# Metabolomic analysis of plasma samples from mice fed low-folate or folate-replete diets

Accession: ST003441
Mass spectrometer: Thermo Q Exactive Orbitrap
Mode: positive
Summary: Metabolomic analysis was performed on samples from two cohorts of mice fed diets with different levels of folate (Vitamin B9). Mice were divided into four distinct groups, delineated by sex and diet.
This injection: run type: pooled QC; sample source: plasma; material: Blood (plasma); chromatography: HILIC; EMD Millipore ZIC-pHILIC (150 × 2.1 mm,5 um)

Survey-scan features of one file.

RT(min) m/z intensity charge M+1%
8.11 743.491 7.3e5 - -
8.11 794.208 3.2e5 - -
8.11 674.855 3.1e5 - -
8.11 929.426 3.0e5 - -
8.11 826.487 2.6e5 - -
8.11 206.045 2.5e5 - -
8.13 743.741 9.3e5 - -
8.13 708.371 7.1e5 - -
8.13 646.733 5.3e5 - -
8.13 826.209 3.9e5 - -
8.13 706.844 3.0e5 - -
8.13 344.134 2.9e5 - -
8.13 927.353 2.8e5 - -
8.13 129.102 2.2e5 - -
8.15 646.819 6.0e5 - -
8.15 708.468 6.0e5 - -
8.15 212.105 5.6e5 - -
8.15 385.128 2.5e5 - -
8.15 414.226 1.9e5 - -
8.15 193.134 1.7e5 - -
8.15 369.351 1.6e5 - -
8.17 743.593 6.9e5 - -
8.17 826.266 6.9e5 - -
8.17 176.111 6.5e5 - -
8.17 112.076 6.4e5 - -
8.17 782.990 5.4e5 - -
8.17 782.622 4.8e5 - -
8.17 826.045 4.6e5 - -
8.19 743.891 5.7e5 - -
8.19 929.363 3.1e5 - -
8.19 257.149 1.8e5 - -
8.21 782.726 7.9e5 - -
8.21 708.182 6.3e5 - -
8.21 781.194 2.6e5 - -
8.21 707.273 2.2e5 - -
8.21 972.812 1.8e5 - -
8.23 646.950 4.0e5 - -
8.23 365.174 1.7e5 - -
8.25 173.092 1.0e6 - -
8.25 708.277 8.0e5 - -
8.25 875.430 4.2e5 - -
8.25 785.655 1.8e5 - -
8.27 742.289 3.2e5 - -
8.27 734.567 2.5e5 - -
8.27 252.048 2.1e5 - -
8.29 708.230 8.2e5 - -
8.29 782.673 7.0e5 - -
8.29 874.632 4.5e5 - -
8.29 172.067 3.5e5 - -
8.29 74.024 2.4e5 - -
8.29 204.009 1.7e5 - -
8.31 676.038 7.1e5 - -
8.31 106.082 5.9e5 - -
8.31 781.810 3.9e5 - -
8.31 742.139 3.2e5 - -
8.31 889.931 3.0e5 - -
8.31 803.290 2.9e5 - -
8.33 782.832 6.4e5 - -
8.33 674.763 3.6e5 - -
8.33 871.825 3.3e5 - -
8.33 213.000 3.2e5 - -
8.33 343.161 1.8e5 - -
8.35 106.082 9.5e5 - -
8.35 675.992 5.2e5 - -
8.35 826.100 4.7e5 - -
8.35 710.826 3.0e5 - -
8.35 743.942 2.9e5 - -
8.35 269.111 2.8e5 - -
8.35 750.152 2.5e5 - -
8.35 229.129 2.3e5 - -
8.36 106.089 9.7e5 - -
8.36 106.115 6.2e5 - -
8.36 743.842 5.2e5 - -
8.36 106.091 4.0e5 - -
8.36 646.863 3.4e5 - -
8.36 875.030 3.3e5 - -
8.36 123.040 2.1e5 - -
8.36 248.170 2.1e5 - -
8.38 168.077 4.9e5 - -
8.38 348.176 4.1e5 - -
8.38 520.275 4.1e5 - -
8.38 871.726 3.4e5 - -
8.38 988.699 3.1e5 3 102
8.38 826.487 3.0e5 - -
8.38 251.054 2.1e5 - -
8.40 716.283 4.0e5 - -
8.40 750.297 3.4e5 - -
8.40 988.921 3.3e5 - -
8.40 169.036 3.1e5 - -
8.40 277.089 2.7e5 - -
8.42 988.811 5.0e5 - -
8.42 743.494 4.3e5 - -
8.42 742.439 3.5e5 - -
8.44 106.083 1.0e6 - -
8.44 334.139 7.6e5 - -
8.44 744.631 7.2e5 - -
8.44 873.827 6.9e5 - -
8.44 247.058 5.8e5 - -
8.44 106.058 5.2e5 - -
8.44 853.369 5.0e5 - -
